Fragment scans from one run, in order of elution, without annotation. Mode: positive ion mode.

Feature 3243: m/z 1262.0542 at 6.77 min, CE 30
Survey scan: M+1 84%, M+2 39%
               M/Z relative abundance
-------------------------------------
          667.5266              1.000
          304.1974              0.115
          617.5069              0.091
          304.2314              0.075
          616.0731              0.054
         1041.4603              0.046
           75.0893              0.040

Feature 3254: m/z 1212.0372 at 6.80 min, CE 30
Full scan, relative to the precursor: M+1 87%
               M/Z relative abundance
-------------------------------------
          617.5103              1.000

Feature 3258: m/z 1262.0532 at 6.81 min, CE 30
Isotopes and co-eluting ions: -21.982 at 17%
               M/Z relative abundance
-------------------------------------
          667.5280              1.000
          304.2202              0.167
          668.5264              0.134
          616.5574              0.079
          617.5649              0.074
          667.4149              0.058
          710.8550              0.047
          556.6262              0.046
          106.0492              0.038
          201.0644              0.036

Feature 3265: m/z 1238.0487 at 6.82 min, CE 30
               M/Z relative abundance
-------------------------------------
          643.5195              1.000
          616.5650              0.562
          617.5654              0.393
          617.5071              0.382
          304.1920              0.149
         1163.2433              0.086
          752.2385              0.081
          491.1828              0.079

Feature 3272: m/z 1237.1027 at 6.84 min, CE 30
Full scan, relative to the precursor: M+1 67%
               M/Z relative abundance
-------------------------------------
          616.5629              1.000
          643.5134              0.156
          642.5768              0.105
          304.2270              0.058

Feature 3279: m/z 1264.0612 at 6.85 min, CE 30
               M/Z relative abundance
-------------------------------------
          643.5176              1.000
          304.2143              0.294
          642.5739              0.121
          710.9276              0.088
          449.5417              0.073
          284.6917              0.064
          288.0954              0.062
          556.8987              0.061
          388.0926              0.058

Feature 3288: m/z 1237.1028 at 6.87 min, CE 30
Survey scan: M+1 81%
               M/Z relative abundance
-------------------------------------
          616.5633              1.000
          643.5259              0.170
          304.2116              0.146
          642.5707              0.051
          831.3961              0.031
          731.4495              0.031

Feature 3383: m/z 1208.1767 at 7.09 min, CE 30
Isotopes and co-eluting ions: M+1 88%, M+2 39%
               M/Z relative abundance
-------------------------------------
          615.5797              1.000
          304.2044              0.043

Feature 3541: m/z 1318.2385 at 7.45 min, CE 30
               M/Z relative abundance
-------------------------------------
          670.6107              1.000
          304.2227              0.035

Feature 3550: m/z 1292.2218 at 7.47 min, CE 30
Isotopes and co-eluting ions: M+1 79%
               M/Z relative abundance
-------------------------------------
          670.6107              1.000
          644.5957              0.532
          304.1960              0.091

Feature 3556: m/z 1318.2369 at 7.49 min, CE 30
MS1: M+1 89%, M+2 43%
               M/Z relative abundance
-------------------------------------
          670.6108              1.000
           74.5089              0.032

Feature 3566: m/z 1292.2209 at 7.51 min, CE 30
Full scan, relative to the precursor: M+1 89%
               M/Z relative abundance
-------------------------------------
          670.6105              1.000
          644.5947              0.560

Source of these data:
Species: Homo sapiens
Instrument: Thermo Q Exactive HF hybrid Orbitrap
Treatment: fatty acid supplementation
Material: iPSC-derived cardiomyocytes
Mass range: highmz
Method: reversed phase C18, positive mode
Genotype: HADHA knockout
Time: 6 days
Title: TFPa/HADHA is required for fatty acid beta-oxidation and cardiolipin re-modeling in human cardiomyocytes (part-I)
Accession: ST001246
